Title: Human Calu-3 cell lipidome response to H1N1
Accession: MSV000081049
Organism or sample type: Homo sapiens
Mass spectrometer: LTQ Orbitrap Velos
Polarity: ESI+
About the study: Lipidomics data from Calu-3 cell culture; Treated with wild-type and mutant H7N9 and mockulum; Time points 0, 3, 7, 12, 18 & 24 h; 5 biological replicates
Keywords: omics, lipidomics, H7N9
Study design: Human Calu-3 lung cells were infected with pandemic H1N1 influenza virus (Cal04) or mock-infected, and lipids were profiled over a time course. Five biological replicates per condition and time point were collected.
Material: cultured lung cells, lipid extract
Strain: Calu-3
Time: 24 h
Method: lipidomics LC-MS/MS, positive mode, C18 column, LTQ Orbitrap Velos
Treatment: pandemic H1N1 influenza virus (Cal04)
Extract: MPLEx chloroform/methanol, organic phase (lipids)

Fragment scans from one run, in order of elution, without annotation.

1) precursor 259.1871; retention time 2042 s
#1 109.0975;40
#2 122.9922;52
#3 156.9595;76
#4 168.9443;47
#5 198.9381;52
#6 199.0525;44
#7 199.1489;61
#8 201.1656;51
#9 217.0134;100

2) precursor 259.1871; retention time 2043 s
#1 103.0126;10
#2 129.1375;4
#3 147.0446;78
#4 151.1531;4
#5 156.8719;9
#6 160.1921;8
#7 172.1215;9
#8 175.1066;5
#9 184.1558;7
#10 185.2201;3
#11 187.1015;4
#12 189.0521;6
#13 199.0221;9
#14 200.1857;4
#15 201.2109;8
#16 213.2464;8
#17 217.1156;28
#18 218.1071;17
#19 227.2613;3
#20 229.2610;7
#21 241.1959;100

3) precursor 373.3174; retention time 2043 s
#1 101.0583;35
#2 102.0618;17
#3 111.0424;100
#4 112.0461;41
#5 113.0458;9
#6 129.0528;68
#7 130.0561;38
#8 131.0567;18
#9 140.9888;6
#10 147.0631;9
#11 148.0667;7
#12 164.9162;6
#13 187.0933;30
#14 196.0361;6
#15 227.1246;7
#16 232.8715;5
#17 246.9570;41
#18 284.2621;21
#19 297.2502;5
#20 355.2360;6
#21 355.2943;12
#22 363.9540;9

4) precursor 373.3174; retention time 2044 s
#1 111.0562;3
#2 112.1144;3
#3 113.0982;2
#4 129.0679;21
#5 130.0563;10
#6 131.0093;14
#7 147.0102;17
#8 148.0741;11
#9 149.0211;10
#10 187.1004;2
#11 241.2085;7
#12 242.1384;16
#13 243.2272;22
#14 259.2091;18
#15 260.1311;66
#16 261.1429;100
#17 285.2864;2
#18 313.2450;4
#19 344.0765;2
#20 345.1930;2
#21 355.3007;5
#22 357.1538;6

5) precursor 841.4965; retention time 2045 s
#1 207.8582;16
#2 402.3834;18
#3 581.3967;33
#4 588.5480;17
#5 634.6692;33
#6 655.6896;29
#7 656.6282;23
#8 700.4305;22
#9 705.6752;17
#10 743.8378;16
#11 753.9888;16
#12 754.7205;29
#13 756.2788;48
#14 759.2438;16
#15 782.6196;17
#16 783.7552;63
#17 798.3646;22
#18 799.2346;35
#19 805.4727;18
#20 810.6763;17
#21 823.5426;100
#22 824.7114;16

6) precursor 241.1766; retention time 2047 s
#1 95.1266;5
#2 109.1414;7
#3 111.1132;4
#4 113.0555;2
#5 127.1001;2
#6 129.1156;14
#7 131.0721;1
#8 149.0278;3
#9 152.9909;3
#10 157.1011;3
#11 169.1371;2
#12 175.0207;3
#13 181.0109;8
#14 181.9345;1
#15 185.1331;6
#16 187.1521;3
#17 195.1853;8
#18 199.1192;3
#19 209.1349;4
#20 213.1499;13
#21 213.8691;2
#22 223.2160;100

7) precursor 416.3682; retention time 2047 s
#1 91.0527;1
#2 111.0430;3
#3 119.0839;100
#4 129.0532;3
#5 132.1003;2
#6 133.0833;1
#7 157.8313;1
#8 188.1614;1
#9 283.2582;2
#10 288.9381;1
#11 296.3271;27
#12 297.2742;4
#13 298.3436;4
#14 311.2912;1
#15 345.9709;2

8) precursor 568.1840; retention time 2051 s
#1 163.0540;1
#2 355.0579;2
#3 371.0472;45
#4 451.3036;1
#5 481.3675;1
#6 483.0317;2
#7 503.1418;1
#8 505.4129;2
#9 507.4456;1
#10 508.2466;2
#11 509.2872;1
#12 510.1846;3
#13 511.0277;1
#14 517.4391;1
#15 519.1030;100
#16 524.1091;1
#17 525.2166;1
#18 532.1576;1
#19 533.4443;3
#20 549.6746;2
#21 550.5514;11
#22 551.3503;7

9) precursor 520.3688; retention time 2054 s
#1 173.0702;1
#2 281.0333;1
#3 282.0986;1
#4 366.3821;30
#5 446.3810;1
#6 462.0674;2
#7 477.3923;3
#8 502.3961;100
#9 503.3461;11
#10 504.1204;4

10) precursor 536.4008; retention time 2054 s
#1 104.1056;16
#2 117.0685;1
#3 124.9982;1
#4 147.0629;1
#5 149.0426;9
#6 167.0531;2
#7 181.0233;3
#8 184.0704;5
#9 221.0811;2
#10 223.0600;2
#11 225.0381;1
#12 239.0910;1
#13 240.0957;6
#14 281.0469;14
#15 299.0572;16
#16 326.9611;1
#17 341.0132;2
#18 344.9710;3
#19 359.0224;3
#20 415.0308;10
#21 503.0994;2
#22 536.3990;100

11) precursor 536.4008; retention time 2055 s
#1 181.0707;2
#2 240.1249;4
#3 247.2416;1
#4 281.0739;26
#5 282.1743;3
#6 395.3564;2
#7 414.2626;2
#8 415.1385;2
#9 416.3183;3
#10 451.0732;2
#11 473.2149;1
#12 476.1111;3
#13 477.2706;3
#14 494.0618;2
#15 501.3066;1
#16 503.0367;29
#17 504.1671;4
#18 506.4126;2
#19 518.5804;24
#20 519.1920;100
#21 520.1684;19
#22 527.7338;2

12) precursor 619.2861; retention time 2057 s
#1 361.1004;6
#2 417.2153;7
#3 473.3136;5
#4 507.1878;9
#5 533.1833;3
#6 563.2178;69
#7 589.3026;100
#8 590.3428;1
#9 601.3672;1

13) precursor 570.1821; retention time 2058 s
#1 311.3101;2
#2 371.1420;15
#3 372.0806;3
#4 373.1465;19
#5 471.3859;2
#6 483.3873;2
#7 484.8131;3
#8 507.4458;2
#9 509.3450;16
#10 510.3076;3
#11 512.1262;3
#12 513.4505;2
#13 520.0997;3
#14 521.1245;100
#15 527.2964;4
#16 534.3441;2
#17 535.3990;2
#18 536.4096;3
#19 551.5376;3
#20 552.4501;12
#21 553.4141;27
#22 561.9680;6

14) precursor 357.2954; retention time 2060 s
#1 115.0373;30
#2 128.9518;2
#3 209.9124;2
#4 227.9218;12
#5 237.9174;4
#6 251.1504;1
#7 267.9637;31
#8 268.9907;2
#9 270.9698;2
#10 276.8132;2
#11 279.9561;2
#12 285.0059;4
#13 286.0060;3
#14 287.0031;15
#15 288.0029;2
#16 296.2911;2
#17 298.8422;4
#18 313.7107;1
#19 316.8533;100
#20 317.8563;7
#21 326.8490;22
#22 344.8522;2

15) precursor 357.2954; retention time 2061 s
#1 115.1002;45
#2 133.0003;22
#3 136.9809;5
#4 163.1619;5
#5 227.2621;16
#6 245.1855;100
#7 252.1153;4
#8 265.2948;4
#9 268.1127;4
#10 269.0658;11
#11 271.0409;4
#12 283.0956;4
#13 289.2688;4
#14 296.9540;18
#15 311.2059;5
#16 312.0700;13
#17 321.2670;15
#18 322.3193;6
#19 325.3028;7
#20 339.2812;59
#21 340.1585;8
#22 341.0324;4

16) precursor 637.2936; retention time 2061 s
#1 133.0993;1
#2 147.1147;12
#3 161.1286;1
#4 184.0705;3
#5 189.1605;2
#6 227.0415;2
#7 239.0431;8
#8 266.9855;4
#9 295.1051;5
#10 337.0187;56
#11 351.1656;1
#12 353.0196;3
#13 393.0805;66
#14 413.0498;2
#15 449.1456;1
#16 469.1106;21
#17 525.1719;88
#18 581.2341;100
#19 637.2932;7

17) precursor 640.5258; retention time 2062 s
#1 97.0997;8
#2 111.1152;4
#3 117.0890;8
#4 125.1312;3
#5 133.0839;100
#6 159.0780;7
#7 177.1093;25
#8 184.0710;2
#9 215.1368;2
#10 221.1367;3
#11 240.1525;3
#12 241.1754;5
#13 283.2223;42
#14 283.2588;41
#15 309.2976;3
#16 311.2897;10
#17 353.2530;3
#18 371.2179;3
#19 389.1306;2
#20 506.8224;2
#21 576.8598;2
#22 584.2445;6

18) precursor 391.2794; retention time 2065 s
#1 71.0794;6
#2 113.0577;25
#3 148.9141;85
#4 166.9723;16
#5 261.0162;29
#6 279.0945;100
#7 373.2537;2

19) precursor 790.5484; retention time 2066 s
#1 183.0937;3
#2 184.1552;12
#3 405.2252;5
#4 505.2689;12
#5 506.2455;9
#6 515.3064;3
#7 522.2708;3
#8 591.4259;4
#9 605.5515;100
#10 606.3344;3
#11 630.4726;3
#12 644.5754;4
#13 660.3544;3
#14 705.5122;6
#15 730.3677;4
#16 731.5067;13
#17 755.6741;3
#18 756.6335;8
#19 758.6000;4
#20 761.7244;4
#21 772.5833;17
#22 773.5562;10

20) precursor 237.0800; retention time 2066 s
#1 116.9665;100
#2 134.9767;11
#3 152.9870;3
#4 195.0332;86
#5 227.9220;1
#6 237.0794;4

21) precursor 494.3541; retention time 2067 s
#1 142.0242;1
#2 155.0082;5
#3 322.3421;100
#4 340.3524;42
#5 420.3175;12
#6 476.3423;21
#7 494.3524;20

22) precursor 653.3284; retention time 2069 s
#1 117.0084;100
#2 147.0184;20
#3 147.0782;8
#4 159.0180;10
#5 165.0285;10
#6 184.0703;14
#7 189.0282;53
#8 211.0486;25
#9 241.0587;42
#10 245.0900;56
#11 259.0094;13
#12 297.1202;9
#13 323.1722;16
#14 335.0394;8
#15 353.1824;44
#16 361.0915;12
#17 383.1927;23
#18 391.1017;32
#19 401.2020;11
#20 417.1522;10
#21 447.1628;41
#22 653.3225;7

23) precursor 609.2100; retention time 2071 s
#1 233.1891;8
#2 239.1535;9
#3 397.2627;14
#4 409.3829;20
#5 437.2734;10
#6 463.3488;10
#7 468.0077;11
#8 492.5542;8
#9 504.4956;14
#10 524.0660;17
#11 524.6904;8
#12 533.4371;15
#13 538.9965;19
#14 549.2551;21
#15 550.7915;16
#16 563.5685;11
#17 565.0676;43
#18 573.2898;21
#19 577.4036;16
#20 582.2468;10
#21 591.3111;75
#22 592.4427;100

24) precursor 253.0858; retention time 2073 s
#1 95.0843;8
#2 108.9250;49
#3 109.0996;8
#4 116.9664;31
#5 123.1139;4
#6 126.9353;9
#7 132.9609;18
#8 133.0990;3
#9 137.1311;5
#10 150.9534;12
#11 168.9814;100
#12 192.9999;16
#13 195.0329;37
#14 197.1151;3
#15 211.0283;11
#16 211.9086;5
#17 213.8446;5
#18 217.1921;3
#19 229.9201;59
#20 235.1290;4
#21 235.1616;6
#22 239.9157;17

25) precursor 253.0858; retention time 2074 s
#1 98.9887;3
#2 111.1116;2
#3 113.0205;3
#4 119.0865;2
#5 133.1381;2
#6 151.0801;5
#7 157.1015;3
#8 165.1061;4
#9 168.9545;7
#10 175.0092;5
#11 177.0026;4
#12 179.1778;2
#13 189.2148;2
#14 193.0047;29
#15 194.9917;100
#16 196.2478;3
#17 197.1390;14
#18 207.0872;12
#19 211.0476;73
#20 217.2051;10
#21 225.1815;4
#22 235.1964;97

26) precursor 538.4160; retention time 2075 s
#1 104.1056;100
#2 124.9979;3
#3 149.0425;3
#4 167.9772;3
#5 184.0704;18
#6 268.0861;1
#7 269.0949;6
#8 270.0986;6
#9 281.0471;2
#10 283.0440;2
#11 299.0571;3
#12 301.0547;2
#13 417.0287;2
#14 477.2658;2
#15 520.1742;4
#16 538.4144;40

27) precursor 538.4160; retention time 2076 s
#1 167.9252;2
#2 269.0864;11
#3 270.0768;13
#4 281.0601;5
#5 282.1699;5
#6 283.1082;6
#7 284.0456;2
#8 311.2341;2
#9 450.2135;2
#10 452.7797;5
#11 454.0874;2
#12 475.8998;2
#13 477.4056;5
#14 478.2866;7
#15 479.4441;3
#16 480.1783;5
#17 495.1427;2
#18 505.1318;21
#19 506.1031;4
#20 520.1996;69
#21 521.1653;100
#22 522.0280;6

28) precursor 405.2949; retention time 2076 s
#1 109.0996;4
#2 111.8534;4
#3 128.9516;5
#4 139.1100;4
#5 149.0211;100
#6 160.1836;3
#7 164.9177;3
#8 229.9202;7
#9 276.9802;3
#10 277.2372;4
#11 301.2469;3
#12 365.8947;13
#13 401.8327;3

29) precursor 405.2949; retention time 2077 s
#1 85.1208;23
#2 113.0339;57
#3 127.1000;64
#4 149.0442;13
#5 245.1622;5
#6 247.0333;14
#7 261.2076;100
#8 265.1747;14
#9 275.0901;47
#10 279.1248;62
#11 293.1526;20
#12 307.3137;7
#13 319.8288;12
#14 321.1310;5
#15 345.1896;16
#16 347.2759;11
#17 349.0092;12
#18 363.0956;8
#19 377.2421;5
#20 387.2167;66
#21 388.2810;12
#22 396.4300;5

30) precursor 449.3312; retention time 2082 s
#1 246.1505;10
#2 255.1577;6
#3 262.9948;6
#4 271.1316;7
#5 291.2230;6
#6 335.9156;7
#7 363.9612;8
#8 365.8718;6
#9 367.3144;5
#10 386.1257;5
#11 389.1779;24
#12 390.2289;9
#13 391.3622;8
#14 392.1736;5
#15 393.1349;24
#16 404.2306;5
#17 404.9954;6
#18 406.2766;6
#19 413.4585;16
#20 431.4386;100
#21 432.2842;18
#22 433.1154;8

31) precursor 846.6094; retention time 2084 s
#1 117.9704;6
#2 184.0706;100
#3 185.0720;6
#4 206.1957;6
#5 296.2732;7
#6 663.4886;8

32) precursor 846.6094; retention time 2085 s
#1 420.1926;6
#2 479.2831;5
#3 510.3529;9
#4 562.4538;7
#5 600.3809;5
#6 661.6180;100
#7 679.3933;4
#8 705.5192;12
#9 743.3458;6
#10 759.5693;24
#11 761.7184;12
#12 785.4771;5
#13 786.6335;12
#14 787.5811;11
#15 788.8646;12
#16 796.0690;8
#17 802.5514;4
#18 804.4673;6
#19 828.6663;89
#20 829.7322;20
#21 832.6539;6
#22 846.6154;46

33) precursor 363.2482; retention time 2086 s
#1 93.9252;5
#2 95.0841;10
#3 97.0997;7
#4 107.0841;7
#5 107.9633;5
#6 109.0996;12
#7 123.1152;12
#8 135.1147;9
#9 149.0212;100
#10 163.1463;9
#11 165.1619;5
#12 173.1344;7
#13 177.1700;5
#14 222.9744;11
#15 231.9182;26
#16 251.0446;13
#17 273.7479;7
#18 322.8476;36
#19 350.1624;6

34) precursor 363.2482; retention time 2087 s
#1 149.0504;20
#2 191.1644;2
#3 195.1151;3
#4 233.0962;4
#5 247.0267;100
#6 265.0698;28
#7 268.0893;3
#8 269.2090;2
#9 277.9709;3
#10 289.1377;2
#11 301.2773;4
#12 302.3260;6
#13 303.0602;4
#14 304.0988;3
#15 304.8986;4
#16 307.0528;3
#17 317.1624;3
#18 319.1905;6
#19 320.9122;3
#20 335.3744;4
#21 345.2187;35
#22 346.1903;17

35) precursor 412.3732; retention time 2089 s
#1 123.1152;2
#2 184.1667;1
#3 255.2281;11
#4 272.2545;15
#5 301.1371;1
#6 312.2854;56
#7 356.3107;3
#8 412.3730;100

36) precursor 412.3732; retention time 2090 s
#1 255.2173;11
#2 272.2267;15
#3 301.1653;5
#4 312.2607;100
#5 313.2376;2
#6 356.4355;6
#7 370.0787;2
#8 394.3618;3
#9 395.2729;5

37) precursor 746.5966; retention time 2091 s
#1 184.0013;100
#2 219.1662;3
#3 339.3607;5
#4 522.3058;3
#5 547.2949;8
#6 563.7638;2
#7 603.4497;2
#8 605.5975;17
#9 649.6677;2
#10 658.5365;2
#11 661.4697;5
#12 685.6002;5
#13 686.4436;3
#14 687.4120;4
#15 688.4703;2
#16 702.5242;2
#17 711.1123;3
#18 716.4421;2
#19 728.6412;35
#20 729.6854;4
#21 737.5471;8
#22 738.4785;3

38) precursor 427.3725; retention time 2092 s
#1 99.1151;4
#2 101.0584;46
#3 111.0426;100
#4 129.0529;72
#5 147.0629;9
#6 155.0937;2
#7 251.2084;2
#8 269.2070;9
#9 278.9409;2
#10 301.1390;6
#11 304.0932;2
#12 315.1534;6
#13 324.3222;4
#14 409.3205;2
#15 411.7303;2

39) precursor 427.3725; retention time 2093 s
#1 110.9981;4
#2 128.9836;13
#3 141.1459;2
#4 251.1765;1
#5 269.1300;100
#6 287.1800;29
#7 309.2095;2
#8 313.0980;1
#9 315.3660;1
#10 324.3131;1
#11 367.3774;2
#12 369.2086;1
#13 382.8384;2
#14 386.2291;1
#15 409.3191;6
#16 410.3715;4
#17 411.2046;1
#18 427.3757;15

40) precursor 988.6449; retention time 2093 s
#1 101.0581;7
#2 111.0428;18
#3 118.8938;2
#4 125.0602;2
#5 129.0529;12
#6 183.0986;10
#7 201.1090;53
#8 255.1556;6
#9 272.1179;2
#10 273.1686;4
#11 313.2327;100
#12 334.0259;2
#13 348.8292;2
#14 383.2007;4
#15 401.2107;71
#16 405.8679;2
#17 513.3320;11
#18 560.4875;2
#19 601.3137;8
#20 694.6949;2
#21 811.4018;2
#22 957.6780;2

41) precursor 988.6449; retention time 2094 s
#1 313.2372;32
#2 401.2308;22
#3 513.3671;60
#4 529.3333;4
#5 584.3652;4
#6 601.4395;10
#7 605.7533;4
#8 641.4300;4
#9 712.4792;3
#10 713.4852;100
#11 729.4216;11
#12 813.4777;3
#13 823.5522;4
#14 841.5337;26
#15 853.6447;3
#16 901.5817;3
#17 903.4330;7
#18 926.6812;4
#19 931.6224;3
#20 953.4788;3
#21 970.7441;9
#22 971.7181;18

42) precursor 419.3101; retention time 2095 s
#1 127.1525;52
#2 149.0307;20
#3 193.1335;5
#4 219.1570;4
#5 221.1535;5
#6 251.2199;4
#7 261.2299;5
#8 265.3178;5
#9 273.3348;4
#10 275.1080;100
#11 293.1740;48
#12 297.2342;10
#13 334.8794;4
#14 359.2345;6
#15 361.0755;6
#16 363.4474;4
#17 373.3764;4
#18 375.1511;4
#19 377.3798;5
#20 401.1957;50
#21 402.3261;14
#22 412.0984;4

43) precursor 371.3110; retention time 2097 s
#1 101.0583;4
#2 111.0425;10
#3 116.9664;14
#4 118.9818;2
#5 129.0528;11
#6 133.0842;1
#7 147.0632;3
#8 159.0124;2
#9 161.0282;1
#10 192.8944;2
#11 195.0331;100
#12 244.9537;1
#13 252.9516;2
#14 268.9460;7
#15 285.0057;1
#16 294.9980;1
#17 310.9923;9
#18 325.3247;3
#19 329.0027;11
#20 353.0398;4
#21 355.0640;2
#22 361.9555;1

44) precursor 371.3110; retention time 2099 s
#1 110.9969;3
#2 128.9836;22
#3 146.9840;22
#4 195.0776;3
#5 241.1241;29
#6 259.1490;100
#7 268.2377;1
#8 295.0152;2
#9 311.1631;3
#10 325.2366;2
#11 329.0783;14
#12 330.0313;1
#13 343.2303;3
#14 353.1517;8
#15 354.4096;3
#16 355.0901;15

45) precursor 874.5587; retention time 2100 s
#1 345.1154;5
#2 518.2430;5
#3 531.0358;4
#4 544.2657;6
#5 573.3536;5
#6 687.8907;11
#7 689.6899;100
#8 703.2156;3
#9 716.0195;11
#10 717.7880;4
#11 733.4880;4
#12 787.3943;18
#13 788.2566;6
#14 794.4720;6
#15 814.7142;9
#16 815.6340;16
#17 816.6776;4
#18 838.5652;10
#19 844.7792;4
#20 856.6497;48
#21 857.5500;5
#22 861.5002;8

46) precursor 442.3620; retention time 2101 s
#1 212.1425;9
#2 214.0952;15
#3 227.0841;10
#4 233.1221;14
#5 270.1848;25
#6 271.1313;12
#7 286.2064;12
#8 299.1454;11
#9 301.2934;12
#10 313.1260;55
#11 315.0840;10
#12 330.1392;25
#13 350.2789;17
#14 357.0029;29
#15 358.0923;20
#16 369.2859;55
#17 382.0258;42
#18 383.2735;26
#19 397.2876;23
#20 398.0319;10
#21 424.3610;100
#22 425.3448;74

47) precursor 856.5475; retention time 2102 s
#1 183.9357;32
#2 365.0952;6
#3 492.5607;7
#4 572.3826;6
#5 649.6182;7
#6 666.6332;8
#7 671.4982;12
#8 673.9470;7
#9 695.3849;6
#10 769.5525;100
#11 770.4490;6
#12 771.4912;35
#13 772.4012;8
#14 780.6641;6
#15 782.7922;8
#16 796.3890;16
#17 811.7435;6
#18 812.7299;7
#19 820.6825;8
#20 824.0282;15
#21 838.5127;11
#22 839.4371;6

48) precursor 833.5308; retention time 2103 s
#1 91.0533;1
#2 107.0476;74
#3 110.0519;1
#4 147.0782;5
#5 149.0941;2
#6 163.1092;100
#7 184.0703;19
#8 203.1396;2
#9 213.0878;8
#10 219.1709;76
#11 334.1717;4
#12 335.0827;1
#13 380.1752;9
#14 440.2130;4
#15 449.1028;1
#16 469.9262;1
#17 486.2139;5
#18 498.2158;12
#19 546.2491;6
#20 723.3591;1
#21 746.4659;4
#22 829.5708;1

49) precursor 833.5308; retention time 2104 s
#1 184.0634;2
#2 219.1599;3
#3 355.1747;2
#4 470.4435;1
#5 495.3052;1
#6 591.0773;5
#7 592.2534;83
#8 599.5082;1
#9 647.7267;9
#10 648.3678;100
#11 649.3953;3
#12 704.2927;34
#13 713.4924;1
#14 746.5804;11
#15 748.4956;2
#16 749.2729;2
#17 760.7074;1
#18 788.1467;1
#19 789.3704;1
#20 801.8820;2
#21 815.4807;3
#22 816.6598;2

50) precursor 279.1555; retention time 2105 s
#1 81.0119;2
#2 113.1199;2
#3 115.0427;2
#4 143.1737;3
#5 149.0206;30
#6 165.0548;2
#7 167.0633;23
#8 179.1876;3
#9 203.1385;4
#10 205.0494;100
#11 215.1348;7
#12 219.2316;11
#13 221.2480;3
#14 225.1849;2
#15 233.1277;3
#16 237.0146;7
#17 238.0547;4
#18 243.2421;13
#19 247.1501;5
#20 251.2781;6
#21 261.2145;41
#22 262.3139;6

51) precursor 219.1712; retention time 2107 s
#1 113.1314;3
#2 120.1360;5
#3 121.1055;6
#4 131.0017;7
#5 145.0374;43
#6 149.0803;19
#7 157.1779;4
#8 158.9292;23
#9 161.1074;13
#10 163.0739;100
#11 175.1273;12
#12 177.1865;6
#13 177.9378;9
#14 187.9535;12
#15 201.1379;60
#16 203.1058;27

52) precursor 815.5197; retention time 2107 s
#1 120.9645;14
#2 141.8583;3
#3 144.8401;3
#4 184.0704;100
#5 185.0750;8
#6 188.9131;3
#7 193.8592;3
#8 194.9990;3
#9 207.9970;6
#10 311.2546;20
#11 385.2684;11
#12 407.2486;13
#13 431.2109;7
#14 505.2240;12
#15 510.1687;3
#16 511.6054;4
#17 544.6147;3
#18 583.4793;3
#19 591.9573;3
#20 700.8975;3
#21 705.4188;4
#22 766.4478;3

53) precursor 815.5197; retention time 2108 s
#1 184.0545;20
#2 219.2252;21
#3 413.2451;12
#4 431.1674;45
#5 462.1256;9
#6 478.2234;7
#7 481.4299;9
#8 494.3808;9
#9 505.2397;100
#10 556.2496;9
#11 612.3998;7
#12 629.7798;7
#13 730.3224;37
#14 755.5963;10
#15 756.4829;13
#16 757.5737;8
#17 758.6708;7
#18 770.5969;20
#19 780.4235;10
#20 797.6361;62
#21 798.3690;29
#22 807.7430;9

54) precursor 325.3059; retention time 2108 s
#1 91.0531;46
#2 95.0843;43
#3 97.1000;24
#4 105.0319;9
#5 109.0996;40
#6 111.1152;11
#7 123.1152;28
#8 135.1149;7
#9 137.1308;11
#10 151.1470;8
#11 163.1452;7
#12 221.9862;8
#13 222.9730;28
#14 223.9745;43
#15 224.9766;7
#16 227.9219;8
#17 233.1607;80
#18 257.2429;20
#19 264.9801;27
#20 265.0020;48
#21 265.9846;100
#22 307.1988;7

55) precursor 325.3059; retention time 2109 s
#1 69.0968;36
#2 109.1042;8
#3 137.1772;14
#4 165.1529;5
#5 181.1489;9
#6 193.1740;8
#7 209.0684;6
#8 211.1632;6
#9 235.2497;18
#10 237.2934;6
#11 255.2893;15
#12 257.2624;87
#13 265.0449;30
#14 266.0585;7
#15 267.0965;8
#16 269.1870;17
#17 279.2479;19
#18 281.2148;9
#19 282.1218;8
#20 289.2693;18
#21 307.3130;100
#22 308.0070;15

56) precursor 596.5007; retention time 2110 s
#1 95.0843;3
#2 97.0997;9
#3 108.0435;6
#4 111.1148;5
#5 114.0640;3
#6 117.0893;6
#7 133.0841;100
#8 164.9153;4
#9 177.1095;13
#10 184.0714;4
#11 195.1172;3
#12 198.7612;3
#13 225.0598;4
#14 229.0653;20
#15 237.9818;3
#16 249.1794;3
#17 369.3445;4
#18 392.1141;3
#19 571.2889;3

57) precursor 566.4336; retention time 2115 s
#1 219.2074;3
#2 270.2326;2
#3 369.3323;100
#4 370.9992;3
#5 372.0741;6
#6 381.2187;4
#7 451.2146;2
#8 464.5239;3
#9 478.1007;3
#10 481.0279;6
#11 482.0049;3
#12 483.9813;2
#13 503.4124;2
#14 505.5974;3
#15 506.6841;9
#16 508.3290;3
#17 509.4051;3
#18 524.3585;3
#19 531.3118;9
#20 535.1855;3
#21 548.3701;22
#22 549.3915;28

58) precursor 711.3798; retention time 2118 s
#1 277.3245;6
#2 441.4323;6
#3 455.2963;6
#4 457.2057;5
#5 549.4231;6
#6 571.5203;18
#7 591.6523;6
#8 593.6125;6
#9 613.3109;10
#10 626.4807;14
#11 630.8406;5
#12 636.6274;5
#13 640.3423;5
#14 651.5103;8
#15 653.3639;100
#16 655.3643;9
#17 667.4789;7
#18 671.8048;5
#19 675.3282;20
#20 693.3131;38
#21 694.3713;26
#22 701.9812;7

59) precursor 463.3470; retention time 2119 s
#1 95.0841;31
#2 219.9043;20
#3 224.9762;88
#4 292.2435;23
#5 327.1925;100
#6 384.8923;20
#7 406.6666;21

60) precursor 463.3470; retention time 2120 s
#1 239.0793;6
#2 284.1321;7
#3 327.2658;50
#4 351.2864;7
#5 352.7736;13
#6 365.0913;6
#7 370.7690;11
#8 373.2859;8
#9 377.9780;13
#10 378.8605;8
#11 382.8027;6
#12 385.1508;7
#13 403.3411;9
#14 407.1918;35
#15 419.0278;23
#16 420.0073;8
#17 421.1650;12
#18 421.8811;8
#19 436.3576;7
#20 445.2958;96
#21 446.1819;100
#22 454.8116;10

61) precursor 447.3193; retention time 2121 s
#1 149.0090;5
#2 228.2620;17
#3 229.1609;30
#4 230.1427;8
#5 237.1648;8
#6 247.2591;8
#7 288.3427;8
#8 289.2215;29
#9 307.2544;43
#10 325.7286;6
#11 335.1860;11
#12 361.1277;7
#13 364.9519;7
#14 372.2483;7
#15 391.0649;23
#16 412.1089;7
#17 425.7665;8
#18 429.4000;100
#19 430.3920;13
#20 431.1280;40
#21 432.3474;14
#22 438.9557;7

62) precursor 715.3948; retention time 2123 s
#1 547.2079;17
#2 603.2698;100
#3 659.3310;27
#4 715.3937;95

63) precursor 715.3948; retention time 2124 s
#1 603.3517;11
#2 659.4034;100
#3 660.3811;2
